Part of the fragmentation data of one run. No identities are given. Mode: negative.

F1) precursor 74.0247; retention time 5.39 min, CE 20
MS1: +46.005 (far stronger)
m/z	norm. int.
74.025	999

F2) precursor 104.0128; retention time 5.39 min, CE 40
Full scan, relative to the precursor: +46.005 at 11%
m/z	norm. int.
74.025	96
93.159	54
104.013	999

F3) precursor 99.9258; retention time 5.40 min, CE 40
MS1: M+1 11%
m/z	norm. int.
70.047	15
80.140	16
99.926	999

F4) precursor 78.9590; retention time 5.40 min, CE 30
m/z	norm. int.
52.079	13
54.409	13
68.478	12
78.959	999

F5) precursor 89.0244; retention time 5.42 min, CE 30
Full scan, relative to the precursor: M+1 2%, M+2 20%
m/z	norm. int.
59.014	28
89.024	999

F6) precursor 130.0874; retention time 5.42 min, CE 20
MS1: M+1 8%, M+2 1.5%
m/z	norm. int.
101.035	9
130.087	999

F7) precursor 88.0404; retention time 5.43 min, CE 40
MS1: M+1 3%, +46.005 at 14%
m/z	norm. int.
59.014	12
88.040	999

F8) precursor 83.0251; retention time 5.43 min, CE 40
m/z	norm. int.
55.396	44
68.002	50
83.025	999

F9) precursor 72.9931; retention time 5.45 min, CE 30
m/z	norm. int.
72.993	455
73.030	999

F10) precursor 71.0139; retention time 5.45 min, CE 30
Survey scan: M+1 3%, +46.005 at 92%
m/z	norm. int.
71.014	999

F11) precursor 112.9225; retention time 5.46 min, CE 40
m/z	norm. int.
68.996	999
85.030	173
112.923	134

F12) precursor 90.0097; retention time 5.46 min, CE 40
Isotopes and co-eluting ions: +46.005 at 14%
m/z	norm. int.
61.923	64
82.296	60
90.010	999

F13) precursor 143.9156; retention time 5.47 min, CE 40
m/z	norm. int.
61.988	999
99.926	247
117.021	48
143.916	44

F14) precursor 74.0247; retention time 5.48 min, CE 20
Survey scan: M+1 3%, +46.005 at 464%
m/z	norm. int.
51.093	12
56.398	14
58.110	12
62.107	14
68.957	13
74.025	999

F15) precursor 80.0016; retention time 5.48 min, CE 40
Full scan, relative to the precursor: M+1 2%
m/z	norm. int.
71.220	25
71.670	27
80.002	999

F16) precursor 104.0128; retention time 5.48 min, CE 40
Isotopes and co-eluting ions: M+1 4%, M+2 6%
m/z	norm. int.
74.025	118
96.920	56
104.013	999

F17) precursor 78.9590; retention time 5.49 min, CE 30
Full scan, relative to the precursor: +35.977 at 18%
m/z	norm. int.
54.356	12
57.226	11
59.048	12
78.959	999

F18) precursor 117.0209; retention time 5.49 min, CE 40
m/z	norm. int.
73.029	125
90.010	51
99.926	999
117.021	545

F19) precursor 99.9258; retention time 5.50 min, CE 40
m/z	norm. int.
72.993	142
94.556	60
97.367	72
99.926	999

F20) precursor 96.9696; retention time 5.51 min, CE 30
m/z	norm. int.
78.959	999
96.970	569

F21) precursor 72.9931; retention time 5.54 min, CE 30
m/z	norm. int.
56.736	62
72.993	999

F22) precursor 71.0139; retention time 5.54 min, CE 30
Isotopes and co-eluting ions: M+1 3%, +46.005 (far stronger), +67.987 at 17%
m/z	norm. int.
63.366	132
71.014	999

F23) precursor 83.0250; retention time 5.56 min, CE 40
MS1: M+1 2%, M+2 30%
m/z	norm. int.
57.985	39
68.002	61
83.025	999

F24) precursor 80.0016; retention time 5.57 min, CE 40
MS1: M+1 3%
m/z	norm. int.
79.958	28
80.002	999

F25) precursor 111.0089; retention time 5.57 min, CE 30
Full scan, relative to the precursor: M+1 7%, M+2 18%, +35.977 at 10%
m/z	norm. int.
67.019	433
111.009	999

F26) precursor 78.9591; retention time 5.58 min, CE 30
m/z	norm. int.
78.919	36
78.959	999
79.018	14

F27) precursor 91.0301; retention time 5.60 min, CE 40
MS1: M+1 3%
m/z	norm. int.
50.004	387
61.613	66
70.264	65
91.030	999

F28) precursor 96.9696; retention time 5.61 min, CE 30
m/z	norm. int.
78.959	999
96.970	643

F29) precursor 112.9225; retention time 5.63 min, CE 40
m/z	norm. int.
68.996	999
112.923	118

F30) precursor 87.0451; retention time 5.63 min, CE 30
m/z	norm. int.
68.159	266
87.045	999

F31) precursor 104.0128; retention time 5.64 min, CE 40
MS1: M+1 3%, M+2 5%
m/z	norm. int.
61.341	51
74.025	89
100.951	52
104.013	999

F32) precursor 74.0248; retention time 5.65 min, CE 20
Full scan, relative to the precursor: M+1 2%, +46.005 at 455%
m/z	norm. int.
51.703	14
62.600	13
64.927	16
74.025	999

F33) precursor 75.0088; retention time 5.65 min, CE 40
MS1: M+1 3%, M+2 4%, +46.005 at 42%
m/z	norm. int.
50.918	57
75.009	999

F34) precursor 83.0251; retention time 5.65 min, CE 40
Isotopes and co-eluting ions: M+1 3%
m/z	norm. int.
50.602	47
54.366	44
68.002	64
77.170	47
83.025	999

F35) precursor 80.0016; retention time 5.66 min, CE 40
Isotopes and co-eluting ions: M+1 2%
m/z	norm. int.
52.616	23
56.001	23
56.396	22
76.557	28
80.002	999

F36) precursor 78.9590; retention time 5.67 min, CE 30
m/z	norm. int.
78.919	23
78.959	999
79.018	21

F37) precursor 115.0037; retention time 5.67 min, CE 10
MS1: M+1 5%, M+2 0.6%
m/z	norm. int.
71.014	999
115.004	517

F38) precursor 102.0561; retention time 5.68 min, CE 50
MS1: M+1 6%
m/z	norm. int.
57.847	159
61.278	174
69.073	148
78.454	196
97.999	168
102.056	999

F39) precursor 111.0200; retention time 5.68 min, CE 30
m/z	norm. int.
67.019	999
111.020	518

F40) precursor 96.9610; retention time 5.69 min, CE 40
m/z	norm. int.
78.959	999

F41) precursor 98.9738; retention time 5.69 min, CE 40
m/z	norm. int.
78.959	368
80.963	999
98.974	527

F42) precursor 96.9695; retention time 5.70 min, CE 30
m/z	norm. int.
78.959	999
96.970	721

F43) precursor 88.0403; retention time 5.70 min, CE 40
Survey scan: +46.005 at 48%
m/z	norm. int.
53.722	17
88.040	999

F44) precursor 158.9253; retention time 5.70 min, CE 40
m/z	norm. int.
78.959	958
158.925	999

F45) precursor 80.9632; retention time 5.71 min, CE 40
m/z	norm. int.
80.917	15
80.963	999
81.005	10

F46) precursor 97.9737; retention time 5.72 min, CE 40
m/z	norm. int.
78.959	999
79.963	780
80.963	250
97.974	429

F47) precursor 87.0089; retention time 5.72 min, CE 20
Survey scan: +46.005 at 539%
m/z	norm. int.
54.013	242
77.855	239
87.009	999

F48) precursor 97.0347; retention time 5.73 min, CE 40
m/z	norm. int.
78.959	999

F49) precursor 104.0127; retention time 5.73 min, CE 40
m/z	norm. int.
53.591	66
77.170	68
90.929	60
101.473	70
104.013	999

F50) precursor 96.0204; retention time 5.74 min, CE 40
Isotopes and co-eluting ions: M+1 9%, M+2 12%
m/z	norm. int.
78.959	999

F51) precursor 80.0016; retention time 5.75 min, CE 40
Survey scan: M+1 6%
m/z	norm. int.
78.959	137
79.957	156
79.963	255
80.002	999

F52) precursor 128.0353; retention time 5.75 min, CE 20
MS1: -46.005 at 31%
m/z	norm. int.
63.187	17
128.035	999

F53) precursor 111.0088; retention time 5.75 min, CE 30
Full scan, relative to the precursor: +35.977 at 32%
m/z	norm. int.
67.019	549
111.009	999

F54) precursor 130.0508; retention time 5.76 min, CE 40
m/z	norm. int.
101.938	726
130.052	999

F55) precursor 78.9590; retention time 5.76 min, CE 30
m/z	norm. int.
78.959	999

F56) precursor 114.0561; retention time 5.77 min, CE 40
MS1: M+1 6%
m/z	norm. int.
103.976	16
114.056	999

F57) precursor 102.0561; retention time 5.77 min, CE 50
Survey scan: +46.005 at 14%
m/z	norm. int.
77.545	253
102.056	999

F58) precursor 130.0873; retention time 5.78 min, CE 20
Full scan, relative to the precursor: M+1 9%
m/z	norm. int.
50.170	10
130.087	999

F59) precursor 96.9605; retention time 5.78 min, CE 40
m/z	norm. int.
78.959	999
96.961	99

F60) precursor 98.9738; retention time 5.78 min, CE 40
m/z	norm. int.
59.014	86
78.959	356
80.963	999
98.974	617

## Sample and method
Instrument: Thermo Orbitrap Exploris 120
Run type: pooled QC
Sample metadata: chromatography: HILIC; Atlantis Premier BEH Z-HILIC Column (2.1 × 100 mm, 1.7 μm); material: Tumor cells
Dataset: Metabolic Flux Analysis of Glycolysis and the Pentose Phosphate Pathway Using U-¹³C-Glucose Stable Isotope Tracing in Wild-type and sgTIGAR HT-29 Cl.16E Cells
Repository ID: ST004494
